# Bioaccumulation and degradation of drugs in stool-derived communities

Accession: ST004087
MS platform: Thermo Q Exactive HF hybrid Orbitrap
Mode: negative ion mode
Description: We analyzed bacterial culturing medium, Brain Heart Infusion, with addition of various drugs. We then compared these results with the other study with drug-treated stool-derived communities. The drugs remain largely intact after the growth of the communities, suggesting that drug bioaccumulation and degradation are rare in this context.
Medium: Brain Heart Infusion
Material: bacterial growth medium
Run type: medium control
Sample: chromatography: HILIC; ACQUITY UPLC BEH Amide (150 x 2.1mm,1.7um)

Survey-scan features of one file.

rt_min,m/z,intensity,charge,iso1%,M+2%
2.28,96.019,4.4e5,-,-,-
2.28,221.842,4.3e5,-,-,-
2.28,231.932,4.1e5,-,-,-
2.28,381.114,4.0e5,-,-,-
2.28,127.869,3.7e5,-,-,-
2.28,260.816,3.7e5,-,-,-
2.28,437.109,3.1e5,-,-,-
2.28,84.990,2.9e5,-,-,-
2.28,88.003,2.9e5,-,-,-
2.28,199.752,2.6e5,-,-,-
2.28,357.119,2.6e5,-,-,-
2.28,371.099,2.4e5,-,-,-
2.28,355.067,2.4e5,-,-,-
2.28,124.039,2.0e5,-,-,-
2.28,163.424,1.7e5,-,-,-
2.28,129.019,1.7e5,-,-,-
2.28,184.007,1.6e5,-,-,-
2.28,171.066,1.3e5,-,-,-
2.28,194.988,1.3e5,-,-,-
2.28,102.019,1.0e5,-,-,-
2.28,222.850,9.6e4,-,-,-
2.28,256.822,8.7e5,-,-,-
2.28,271.052,5.9e5,-,-,-
2.28,198.924,5.6e5,-,-,-
2.28,511.255,2.6e5,-,-,-
2.28,229.119,2.3e5,-,-,-
2.28,158.082,1.9e5,-,-,-
2.28,118.464,1.5e5,-,-,-
2.28,143.071,1.4e5,-,-,-
2.29,102.948,1.9e5,-,-,-
2.29,90.987,1.1e5,-,-,-
2.30,208.114,6.5e5,-,-,-
2.30,203.082,5.7e5,-,-,-
2.30,287.044,3.1e5,-,-,-
2.30,278.822,1.8e5,-,-,-
2.30,265.993,1.7e5,-,-,-
2.30,164.071,5.1e5,1,10,-
2.30,120.927,5.0e5,-,-,-
2.30,292.076,3.1e5,-,-,-
2.30,372.813,2.7e5,-,-,-
2.30,538.738,2.4e5,-,-,-
2.30,456.774,1.9e5,-,-,-
2.30,622.700,1.6e5,-,-,-
2.30,624.698,1.3e5,-,-,-
2.30,792.621,1.3e5,-,-,-
2.31,248.033,2.1e5,-,-,-
2.31,706.661,1.3e5,-,-,-
2.32,548.767,1.2e6,1,9,44
2.32,263.097,2.8e5,1,16,-
2.32,884.613,2.3e5,1,49,88
2.32,468.801,1.2e5,-,-,-
2.32,759.670,1.1e5,1,72,-
2.32,300.878,1.0e5,-,-,-
2.32,636.726,1.0e5,-,-,-
2.33,632.729,7.2e5,1,12,52
2.33,800.652,4.6e5,1,41,62
2.33,539.250,1.2e5,1,34,-
2.33,843.632,1.1e5,1,82,50
2.33,804.649,9.5e4,-,-,-
2.34,716.690,5.2e5,1,22,68
2.34,758.671,1.1e5,-,-,-
2.35,327.024,5.1e5,1,11,7
2.35,141.066,9.7e4,-,-,-
2.36,495.224,2.0e5,-,-,-
2.36,330.029,1.6e5,1,14,-
2.36,153.030,1.1e5,-,-,-
2.36,272.078,2.7e5,-,-,-
2.36,94.029,1.1e5,-,-,-
2.37,118.930,5.8e5,-,-,-
2.37,358.852,3.5e5,1,9,-
2.37,442.813,2.9e5,1,11,25
2.37,526.774,1.2e5,-,-,-
2.37,158.970,1.1e5,-,-,-
2.37,302.100,1.1e6,1,12,-
2.37,75.008,8.2e5,-,-,-
2.37,300.040,3.6e5,-,-,-
2.37,187.037,2.8e5,-,-,-
2.37,265.054,2.6e5,-,-,-
2.37,181.071,1.6e5,1,23,-
2.37,237.073,1.1e5,-,-,-
2.37,108.901,1.1e5,-,-,-
2.37,227.078,1.1e5,-,-,-
2.37,432.784,1.1e5,-,-,-
2.37,175.024,1.1e5,-,-,-
2.37,200.104,1.0e5,-,-,-
2.38,370.087,2.7e5,-,-,-
2.38,87.008,2.6e5,-,-,-
2.38,338.089,1.7e5,-,-,-
2.38,123.901,1.6e5,-,-,-
2.38,139.025,1.4e5,-,-,-
2.38,363.060,1.3e5,-,-,-
2.38,164.038,1.2e5,-,-,-
2.38,100.039,1.2e5,-,-,-
2.38,292.071,1.2e5,-,-,-
2.38,188.092,1.0e5,-,-,-
2.39,266.088,1.2e6,1,10,-
2.39,134.864,5.7e5,-,-,-
2.39,220.083,5.6e5,1,7,-
2.39,279.099,4.4e5,1,15,-
2.39,180.899,3.5e5,-,-,-
2.39,244.094,3.2e5,-,-,-
2.39,101.024,2.5e5,-,-,-
2.39,136.862,2.2e5,-,-,-
2.39,211.072,1.6e5,-,-,-
2.39,225.062,1.6e5,-,-,-
2.39,274.890,1.5e5,-,-,-
2.39,154.062,1.3e5,-,-,-
2.39,300.073,1.3e5,-,-,-
2.39,541.266,1.2e5,-,-,-
2.39,182.896,1.1e5,-,-,-
2.39,172.867,1.1e5,-,-,-
2.39,348.823,9.6e4,-,-,-
2.40,296.099,2.9e5,-,-,-
2.40,172.957,1.5e5,-,-,-
2.40,317.088,1.3e5,-,-,-
2.40,136.909,1.2e5,-,-,-
2.40,256.060,1.2e6,1,9,35
2.40,100.933,2.7e5,-,-,-
2.40,129.019,2.0e5,-,-,-
2.40,170.870,1.9e5,-,-,-
2.40,218.049,1.8e5,-,-,-
2.40,99.008,1.6e5,-,-,-
2.40,126.880,1.1e5,-,-,-
2.40,270.046,1.1e5,-,-,-
2.40,174.016,1.0e5,-,-,-
2.41,190.928,1.4e6,-,-,-
2.41,75.008,9.1e5,-,-,-
2.41,340.125,8.2e5,1,18,-
2.41,354.141,7.8e5,1,17,-
2.41,146.938,6.8e5,-,-,-
2.41,115.920,5.6e5,-,-,-
2.41,313.114,2.9e5,-,-,-
2.41,233.067,1.6e5,-,-,-
2.41,300.084,1.1e5,-,-,-
2.41,210.969,9.4e4,-,-,-
2.42,311.959,8.2e5,-,-,-
2.42,336.092,6.5e5,1,12,-
2.42,253.120,4.6e5,-,-,-
2.42,495.224,2.8e5,1,28,-
2.42,221.067,2.0e5,-,-,-
2.42,395.920,1.7e5,-,-,-
2.42,290.111,1.7e5,-,-,-
2.42,427.125,1.1e5,-,-,-
2.42,174.077,1.0e5,-,-,-
2.42,232.931,1.1e6,1,21,-
2.42,160.841,8.3e5,-,-,-
2.42,162.838,7.1e5,-,-,-
2.42,217.012,5.2e5,1,7,-
2.42,222.098,4.9e5,-,-,-
2.42,342.141,4.8e5,-,-,-
2.42,356.157,4.8e5,1,16,-
2.42,343.067,4.5e5,-,-,-
2.42,164.836,2.2e5,-,-,-
2.42,268.104,2.1e5,-,-,-
2.42,163.061,2.0e5,-,-,-
2.42,206.983,1.8e5,-,-,-
2.42,283.078,1.7e5,-,-,-
2.42,258.924,1.1e5,-,-,-
2.42,96.959,1.0e5,-,-,-
2.42,267.109,9.3e4,-,-,-
2.43,61.987,7.6e5,-,-,-
2.43,273.979,5.5e5,-,-,-
2.43,229.937,5.2e5,-,-,-
2.43,283.069,3.2e5,-,-,-
2.43,285.094,3.2e5,-,-,-
2.43,233.930,2.8e5,-,-,-
2.43,330.026,1.8e5,-,-,-
2.43,247.044,1.7e5,-,-,-
2.43,252.994,1.5e5,-,-,-
2.43,305.065,1.4e5,-,-,-
2.43,222.947,1.2e5,-,-,-
2.43,228.033,1.2e5,-,-,-
2.43,185.947,1.2e5,-,-,-
2.43,267.010,1.0e5,-,-,-
2.43,94.980,9.8e4,-,-,-
2.43,288.943,9.7e4,-,-,-
2.44,255.822,9.3e5,-,-,-
2.44,257.819,8.3e5,-,-,-
2.44,285.062,7.5e5,1,12,-
2.44,232.976,7.1e5,-,-,-
2.44,227.973,3.9e5,-,-,-
2.44,326.088,3.7e5,-,-,-
2.44,259.816,3.1e5,-,-,-
2.44,315.834,3.1e5,-,-,-
2.44,157.931,3.0e5,-,-,-
2.44,393.050,2.7e5,-,-,-
2.44,273.146,2.7e5,-,-,-
2.44,192.029,2.4e5,-,-,-
2.44,190.072,2.4e5,-,-,-
2.44,257.916,2.0e5,-,-,-
2.44,170.833,1.7e5,-,-,-
2.44,291.049,1.7e5,-,-,-
2.44,299.064,1.7e5,-,-,-
2.44,186.934,1.6e5,-,-,-
2.44,219.845,1.6e5,-,-,-
2.44,208.930,1.6e5,-,-,-
2.44,216.973,1.5e5,-,-,-
2.44,274.927,1.4e5,-,-,-
2.44,265.851,1.3e5,-,-,-
2.44,253.093,1.3e5,-,-,-
